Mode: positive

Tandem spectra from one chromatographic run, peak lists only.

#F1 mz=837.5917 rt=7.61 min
Peak m/z	Int. (%)
184.0730	6
198.9754	9
388.2492	5
407.1144	8
411.1948	4
422.2275	6
585.2793	4
651.5325	9
811.0069	5
837.5908	100

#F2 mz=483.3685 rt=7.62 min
Peak m/z	Int. (%)
85.0981	7
97.0999	15
125.0953	7
189.1117	7
302.8877	6
339.3000	6
463.3580	6
467.3385	8
481.3618	21
483.3706	100

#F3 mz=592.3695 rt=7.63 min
Peak m/z	Int. (%)
95.0404	7
107.0844	9
120.0674	9
210.1162	7
246.0655	11
257.0982	8
579.4431	7
590.3956	6
590.4263	8
592.3712	100

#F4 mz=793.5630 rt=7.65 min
Peak m/z	Int. (%)
137.0962	6
184.0714	10
293.1763	8
327.1989	9
391.1394	9
465.3470	8
485.4603	7
732.4452	6
791.6196	9
793.5645	100

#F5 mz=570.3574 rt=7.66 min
Peak m/z	Int. (%)
155.0879	9
191.1421	9
237.0687	7
241.9368	8
262.1789	8
299.2655	9
393.2200	8
458.7236	7
567.8110	7
570.3568	100

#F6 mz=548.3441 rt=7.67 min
Peak m/z	Int. (%)
89.0618	8
119.0850	6
133.0670	6
146.0931	7
188.1035	6
261.1411	8
375.3040	7
507.2418	7
535.3554	8
548.3422	100

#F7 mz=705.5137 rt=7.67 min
Peak m/z	Int. (%)
83.0890	6
133.0866	7
413.3426	6
465.3299	5
484.3825	7
515.3174	5
649.3381	6
703.3851	7
703.4799	7
705.5096	100

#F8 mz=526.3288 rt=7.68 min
Peak m/z	Int. (%)
124.0780	8
175.1424	8
184.0709	7
491.3168	7
503.2953	7
515.8381	7
523.3323	11
523.8687	8
524.3642	9
526.3295	100

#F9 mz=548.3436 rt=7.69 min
Peak m/z	Int. (%)
78.0191	7
221.0912	10
233.1214	9
276.1577	14
303.1172	8
318.2484	14
441.8395	8
545.3923	10
546.3802	9
548.3459	100

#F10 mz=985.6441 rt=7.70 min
Peak m/z	Int. (%)
207.0258	7
245.0440	6
408.2682	6
437.3113	6
459.2451	6
606.2991	8
619.6891	7
775.3317	5
928.1042	7
985.6451	100

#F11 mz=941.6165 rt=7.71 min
Peak m/z	Int. (%)
120.0832	3
121.0244	4
133.0496	3
150.0423	4
467.3498	3
503.3412	4
522.8032	4
609.4700	3
663.2737	3
941.6121	100

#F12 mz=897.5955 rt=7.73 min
Peak m/z	Int. (%)
102.0982	4
161.0200	3
187.1094	3
203.0583	3
352.9369	3
384.9395	3
422.2074	3
873.5975	3
895.5832	4
897.5882	100

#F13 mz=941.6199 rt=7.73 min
Peak m/z	Int. (%)
178.1237	3
283.1757	4
310.1765	3
315.1869	4
577.8270	4
631.5979	6
659.3896	4
758.4387	4
937.6714	5
941.6223	100

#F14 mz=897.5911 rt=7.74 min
Peak m/z	Int. (%)
107.0467	3
155.0681	2
163.1469	3
209.1169	2
297.1739	2
325.1412	4
396.3511	2
453.3387	2
507.3235	4
897.5858	100

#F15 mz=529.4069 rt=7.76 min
Peak m/z	Int. (%)
109.1020	6
114.0954	8
175.1463	6
191.1857	7
283.2551	5
311.2941	5
437.3614	5
499.4400	8
526.3269	17
529.4100	100

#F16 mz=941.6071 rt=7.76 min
Peak m/z	Int. (%)
259.1115	6
260.1734	6
471.2376	6
493.3346	6
494.0671	5
495.1537	7
679.4197	5
900.6968	6
918.0270	7
941.6173	100

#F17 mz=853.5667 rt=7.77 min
Peak m/z	Int. (%)
184.0753	2
242.0424	2
460.2993	2
477.1562	2
627.3331	2
827.6500	4
849.5715	3
850.4818	2
850.6291	3
853.5619	100

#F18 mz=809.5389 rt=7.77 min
Peak m/z	Int. (%)
196.0582	3
207.9944	3
282.2084	3
402.2277	2
479.2434	3
515.3093	3
646.9700	2
738.2661	2
807.4998	4
809.5405	100

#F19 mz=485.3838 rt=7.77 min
Peak m/z	Int. (%)
79.0550	4
109.1070	8
189.1273	4
193.1212	5
405.3547	3
413.9766	5
441.1715	5
482.7954	11
483.2796	5
485.3813	100

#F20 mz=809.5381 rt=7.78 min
Peak m/z	Int. (%)
177.1091	2
184.0741	2
199.1167	2
241.1585	2
322.9956	1
771.5287	2
805.5817	2
807.5201	3
807.5688	3
809.5372	100

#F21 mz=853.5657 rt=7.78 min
Peak m/z	Int. (%)
128.9572	5
236.1360	4
294.9850	3
303.1451	4
403.0892	5
711.2633	4
821.2183	4
849.5665	11
850.5970	4
853.5702	100

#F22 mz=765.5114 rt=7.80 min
Peak m/z	Int. (%)
237.1288	2
331.1825	2
352.2804	2
531.0141	2
577.5122	2
639.9052	2
718.0410	2
762.5124	2
763.4722	3
765.5120	100

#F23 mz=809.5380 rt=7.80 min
Peak m/z	Int. (%)
169.0481	2
184.0719	2
345.2581	2
375.1834	3
405.2333	2
519.3025	2
609.3174	2
717.4155	3
807.5430	5
809.5423	100

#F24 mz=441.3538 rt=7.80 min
Peak m/z	Int. (%)
123.1158	11
138.1351	8
154.0757	8
177.1263	11
188.1232	8
405.3568	9
425.3426	21
439.3174	14
439.3549	10
441.3539	100

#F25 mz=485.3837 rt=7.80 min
Peak m/z	Int. (%)
166.1732	82
210.8921	55
231.1613	100
275.1299	97
341.3300	61
416.1039	73
416.9245	73
438.4064	82
453.3368	64
483.3896	91

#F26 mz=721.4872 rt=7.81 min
Peak m/z	Int. (%)
271.1358	2
338.1106	2
351.8411	3
393.1967	2
507.3568	2
523.2759	2
605.1786	3
687.4031	2
703.1882	2
721.4862	100

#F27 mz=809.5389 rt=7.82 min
Peak m/z	Int. (%)
161.1055	5
359.1875	4
367.2086	4
493.3609	4
517.3004	5
755.4262	3
762.0421	4
806.5192	4
807.5224	7
809.5419	100

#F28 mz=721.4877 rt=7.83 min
Peak m/z	Int. (%)
258.9664	1
375.1999	2
387.3493	1
439.4180	2
495.9791	2
538.8462	2
549.2898	1
607.6014	1
718.5070	1
721.4857	100

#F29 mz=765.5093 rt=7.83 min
Peak m/z	Int. (%)
123.0813	2
124.0869	3
243.1099	3
270.1257	3
391.2033	2
532.8004	2
685.6516	2
763.4528	3
763.5211	2
765.5143	100

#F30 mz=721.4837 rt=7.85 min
Peak m/z	Int. (%)
173.0792	2
175.0312	2
199.0977	2
227.1333	2
249.1750	2
347.1712	2
485.3694	3
497.1752	3
719.4655	2
721.4875	100

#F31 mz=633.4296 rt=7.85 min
Peak m/z	Int. (%)
135.0816	4
138.9118	5
167.1067	5
171.1221	5
235.9715	5
241.1238	4
350.2089	6
370.1371	6
459.3277	10
633.4311	100

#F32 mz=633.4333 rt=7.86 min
Peak m/z	Int. (%)
87.0455	2
125.0001	3
211.0565	2
216.1075	3
306.8766	3
312.2906	2
465.1933	2
573.0118	2
631.4891	2
633.4315	100

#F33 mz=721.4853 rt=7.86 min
Peak m/z	Int. (%)
166.0612	2
374.3073	2
462.2480	3
537.4880	4
624.1538	2
711.8317	4
718.3251	3
718.5460	3
719.4479	4
721.4830	100

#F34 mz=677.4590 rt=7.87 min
Peak m/z	Int. (%)
83.0855	2
127.0163	2
175.1275	2
203.0695	2
222.1449	3
490.1664	2
505.3351	3
646.2288	3
675.4420	3
677.4600	100

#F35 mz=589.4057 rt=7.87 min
Peak m/z	Int. (%)
292.0595	3
331.1483	3
531.4220	3
533.3582	2
569.6570	2
586.3840	2
587.2980	5
587.3987	3
587.5340	2
589.4074	100

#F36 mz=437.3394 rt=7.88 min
Peak m/z	Int. (%)
121.0997	6
123.1208	8
135.1170	4
149.0975	13
163.1461	5
185.1329	5
191.1893	3
307.1454	4
420.3440	4
437.3436	100

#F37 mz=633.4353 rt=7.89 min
Peak m/z	Int. (%)
136.1242	2
181.0874	2
225.0311	2
246.1078	2
299.9425	2
465.3228	2
603.3693	2
613.4337	2
631.4747	3
633.4341	100

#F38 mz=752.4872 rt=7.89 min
Peak m/z	Int. (%)
327.1033	15
338.1891	15
439.3263	11
485.3031	11
578.3899	11
742.5056	13
748.4253	13
749.5259	14
749.9921	12
752.4815	100

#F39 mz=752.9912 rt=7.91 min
Peak m/z	Int. (%)
243.1547	9
341.3379	9
358.2725	10
399.2728	9
429.3601	8
749.5059	11
750.0200	22
750.5167	12
751.4632	8
752.9888	100

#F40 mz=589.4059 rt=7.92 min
Peak m/z	Int. (%)
171.0621	1
173.1325	1
212.1523	2
390.2440	2
531.4352	1
554.3549	2
557.2105	1
586.3499	2
586.4753	1
589.4105	100

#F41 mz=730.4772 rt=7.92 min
Peak m/z	Int. (%)
155.0986	7
205.1580	6
298.0696	5
309.2082	5
313.1010	5
509.3495	6
687.4631	5
702.5968	5
728.4998	15
730.4732	100

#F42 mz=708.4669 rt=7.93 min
Peak m/z	Int. (%)
135.1199	7
243.0862	5
354.2340	5
417.2398	5
423.3656	5
676.8723	7
705.4547	10
705.5121	5
706.4829	14
708.4636	100

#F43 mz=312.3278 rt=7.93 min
Peak m/z	Int. (%)
88.0733	10
139.9883	7
226.8986	6
229.1167	7
247.2450	5
267.1783	5
281.0918	6
295.3080	5
310.3092	14
312.3278	100

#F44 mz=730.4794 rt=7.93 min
Peak m/z	Int. (%)
233.2254	5
275.2004	4
289.1523	5
463.2472	6
572.4727	5
616.8646	6
664.4741	5
727.9863	7
728.4835	11
730.4771	100

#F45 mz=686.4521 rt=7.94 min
Peak m/z	Int. (%)
87.0366	3
89.0574	4
169.1140	3
221.1360	3
243.1525	3
253.2953	3
634.5075	3
683.9823	10
684.4759	9
686.4517	100

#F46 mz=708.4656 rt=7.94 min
Peak m/z	Int. (%)
190.1189	5
221.1403	4
260.9258	4
531.3721	4
680.9117	5
689.3767	4
705.4686	5
706.4346	5
706.4927	8
708.4626	100

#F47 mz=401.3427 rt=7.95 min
Peak m/z	Int. (%)
137.1332	7
145.0982	7
149.0957	9
153.0553	7
159.1057	9
161.0975	11
365.3184	11
383.3279	16
399.3154	13
401.3435	100

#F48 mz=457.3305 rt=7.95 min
Peak m/z	Int. (%)
97.0694	7
145.0616	6
145.1048	5
175.1485	5
411.3653	13
412.3873	7
413.3535	6
437.3180	5
452.7254	7
457.3261	100

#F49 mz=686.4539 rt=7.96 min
Peak m/z	Int. (%)
89.0607	6
98.1024	3
265.1694	9
287.1755	3
337.2630	3
653.9384	3
675.9700	3
683.9715	10
684.4828	11
686.4476	100

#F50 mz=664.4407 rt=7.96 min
Peak m/z	Int. (%)
115.0741	3
133.0875	5
177.1113	8
179.1137	4
433.3376	3
455.3423	3
661.4122	5
661.4908	3
662.4520	5
664.4380	100

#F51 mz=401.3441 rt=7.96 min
Peak m/z	Int. (%)
86.1028	12
115.0569	9
159.1156	9
227.1795	10
243.1710	9
262.1493	11
383.3296	12
399.2690	11
399.3065	17
401.3405	100

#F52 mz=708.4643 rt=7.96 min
Peak m/z	Int. (%)
166.0856	6
175.0858	6
198.1856	6
204.1458	6
247.1059	5
287.1790	6
303.2382	7
620.7919	6
706.4312	11
708.4601	100

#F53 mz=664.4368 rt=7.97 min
Peak m/z	Int. (%)
89.0602	5
184.0767	4
243.1509	3
265.1673	4
397.1865	3
653.4496	4
661.4828	6
661.9603	7
662.4542	12
664.4359	100

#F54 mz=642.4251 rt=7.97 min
Peak m/z	Int. (%)
89.0601	4
98.1120	3
102.0673	3
133.0873	5
146.0969	6
179.1266	3
210.1195	3
265.1680	4
640.4481	5
642.4263	100

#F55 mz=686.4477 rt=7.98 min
Peak m/z	Int. (%)
89.0681	4
133.0880	3
177.1105	3
221.0576	4
361.0779	3
413.2152	4
533.4217	3
630.3397	4
684.0251	4
686.4494	100

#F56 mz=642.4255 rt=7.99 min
Peak m/z	Int. (%)
89.0601	7
133.0786	3
177.1104	2
254.1353	2
309.8232	2
505.8071	2
631.4371	3
639.9493	4
640.4557	9
642.4269	100

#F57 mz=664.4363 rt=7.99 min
Peak m/z	Int. (%)
89.0574	5
155.1015	3
253.0451	4
402.2971	4
517.2505	3
653.9511	5
661.3092	3
661.9592	9
662.4328	4
664.4350	100

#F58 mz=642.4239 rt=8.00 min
Peak m/z	Int. (%)
99.1167	3
166.0874	3
199.1220	3
243.1160	3
243.1497	3
283.9858	3
461.2585	3
639.4772	2
639.9535	4
642.4222	100

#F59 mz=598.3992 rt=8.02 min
Peak m/z	Int. (%)
89.0589	3
133.0860	3
166.0903	3
217.1415	3
327.1931	3
406.7405	4
413.2552	3
575.5920	3
595.9092	4
598.3969	100

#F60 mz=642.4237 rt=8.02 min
Peak m/z	Int. (%)
177.1141	7
208.1737	4
232.1176	4
243.1485	4
272.9012	4
346.7858	3
609.8984	4
631.4446	6
640.3458	5
642.4251	100
